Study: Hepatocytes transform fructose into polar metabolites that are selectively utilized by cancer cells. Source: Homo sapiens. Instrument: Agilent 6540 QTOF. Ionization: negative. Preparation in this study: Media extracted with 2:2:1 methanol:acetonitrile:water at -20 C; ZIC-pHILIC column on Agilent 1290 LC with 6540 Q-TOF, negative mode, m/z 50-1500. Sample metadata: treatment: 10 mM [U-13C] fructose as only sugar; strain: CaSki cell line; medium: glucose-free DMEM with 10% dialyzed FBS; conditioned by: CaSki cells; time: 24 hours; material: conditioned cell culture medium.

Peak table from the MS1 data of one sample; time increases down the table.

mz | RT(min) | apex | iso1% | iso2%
180.993 | 4.49 | 8.0e2 | - | -
158.915 | 4.49 | 6.0e2 | - | -
342.829 | 4.51 | 1.6e3 | - | -
683.614 | 4.51 | 8.3e2 | 70 | -
139.004 | 4.51 | 6.2e2 | - | -
307.114 | 4.51 | 5.7e2 | - | -
169.852 | 4.53 | 1.9e3 | - | -
78.920 | 4.53 | 1.7e3 | - | -
236.863 | 4.53 | 1.2e3 | - | -
167.853 | 4.53 | 1.2e3 | - | -
494.979 | 4.53 | 1.2e3 | - | -
325.183 | 4.53 | 1.0e3 | - | -
488.965 | 4.53 | 8.4e2 | - | -
89.025 | 4.53 | 7.4e2 | - | -
158.993 | 4.53 | 6.2e2 | - | -
339.199 | 4.54 | 7.6e2 | - | -
161.097 | 4.54 | 7.0e2 | - | -
115.004 | 4.54 | 6.5e2 | - | -
98.024 | 4.54 | 5.8e2 | - | -
237.129 | 4.56 | 1.4e3 | - | -
320.846 | 4.56 | 1.4e3 | - | -
304.875 | 4.56 | 1.0e3 | - | -
265.148 | 4.56 | 7.2e2 | - | -
282.892 | 4.56 | 6.3e2 | - | -
344.827 | 4.56 | 5.7e2 | - | -
183.936 | 4.56 | 5.7e2 | - | -
259.134 | 4.58 | 1.5e3 | - | -
214.072 | 4.58 | 1.3e3 | - | -
171.851 | 4.58 | 7.7e2 | - | -
981.872 | 4.58 | 5.9e2 | - | -
152.998 | 4.59 | 1.5e3 | - | -
170.084 | 4.59 | 1.5e3 | - | -
161.953 | 4.59 | 1.4e3 | - | -
944.950 | 4.59 | 8.5e2 | - | -
490.972 | 4.59 | 8.5e2 | - | -
781.538 | 4.59 | 7.8e2 | - | -
167.058 | 4.59 | 7.2e2 | - | -
390.826 | 4.59 | 6.2e2 | - | -
265.154 | 4.59 | 5.5e2 | - | -
80.917 | 4.61 | 1.6e3 | - | -
494.973 | 4.61 | 1.5e3 | - | -
294.181 | 4.61 | 1.1e3 | - | -
186.057 | 4.61 | 1.1e3 | - | -
222.889 | 4.61 | 9.4e2 | - | -
381.211 | 4.61 | 7.6e2 | - | -
488.970 | 4.61 | 6.8e2 | - | -
241.223 | 4.61 | 6.5e2 | - | -
122.000 | 4.61 | 6.0e2 | - | -
230.988 | 4.63 | 1.1e3 | - | -
183.940 | 4.63 | 7.2e2 | - | -
297.152 | 4.63 | 5.6e2 | - | -
237.126 | 4.64 | 1.4e3 | - | -
381.208 | 4.64 | 1.2e3 | - | -
325.188 | 4.64 | 1.2e3 | - | -
338.972 | 4.64 | 8.7e2 | - | -
121.042 | 4.64 | 7.7e2 | - | -
336.824 | 4.64 | 6.4e2 | - | -
125.065 | 4.66 | 1.5e3 | - | -
366.845 | 4.66 | 8.1e2 | - | -
280.991 | 4.66 | 8.0e2 | - | -
115.075 | 4.66 | 7.1e2 | - | -
71.014 | 4.66 | 6.8e2 | - | -
205.868 | 4.66 | 6.5e2 | - | -
185.075 | 4.66 | 6.3e2 | - | -
184.933 | 4.68 | 1.5e3 | - | -
464.765 | 4.68 | 9.8e2 | - | -
594.967 | 4.68 | 9.0e2 | - | -
108.031 | 4.68 | 8.6e2 | - | -
238.928 | 4.68 | 6.8e2 | - | -
779.536 | 4.68 | 5.4e2 | - | -
117.049 | 4.69 | 1.9e3 | - | -
101.989 | 4.69 | 1.1e3 | - | -
232.065 | 4.69 | 9.4e2 | - | -
241.218 | 4.69 | 6.5e2 | - | -
111.006 | 4.69 | 6.0e2 | - | -
212.837 | 4.69 | 5.4e2 | - | -
276.857 | 4.71 | 1.2e3 | - | -
268.743 | 4.71 | 9.0e2 | - | -
358.802 | 4.71 | 8.8e2 | - | -
222.892 | 4.71 | 8.3e2 | - | -
179.055 | 4.71 | 6.6e2 | - | -
269.251 | 4.71 | 6.2e2 | - | -
244.920 | 4.73 | 1.2e3 | - | -
338.911 | 4.73 | 1.2e3 | - | -
164.074 | 4.73 | 1.0e3 | - | -
428.843 | 4.73 | 9.0e2 | - | -
488.784 | 4.73 | 6.3e2 | - | -
266.750 | 4.74 | 6.8e2 | - | -
180.991 | 4.74 | 6.1e2 | - | -
544.971 | 4.76 | 1.1e3 | - | -
155.084 | 4.76 | 9.9e2 | - | -
338.061 | 4.76 | 6.4e2 | - | -
894.952 | 4.76 | 6.1e2 | - | -
762.604 | 4.76 | 5.4e2 | - | -
143.111 | 4.78 | 8.6e2 | - | -
171.139 | 4.78 | 7.4e2 | - | -
187.102 | 4.78 | 7.2e2 | - | -
222.791 | 4.78 | 6.0e2 | - | -
280.988 | 4.79 | 9.0e2 | - | -
464.772 | 4.79 | 9.0e2 | - | -
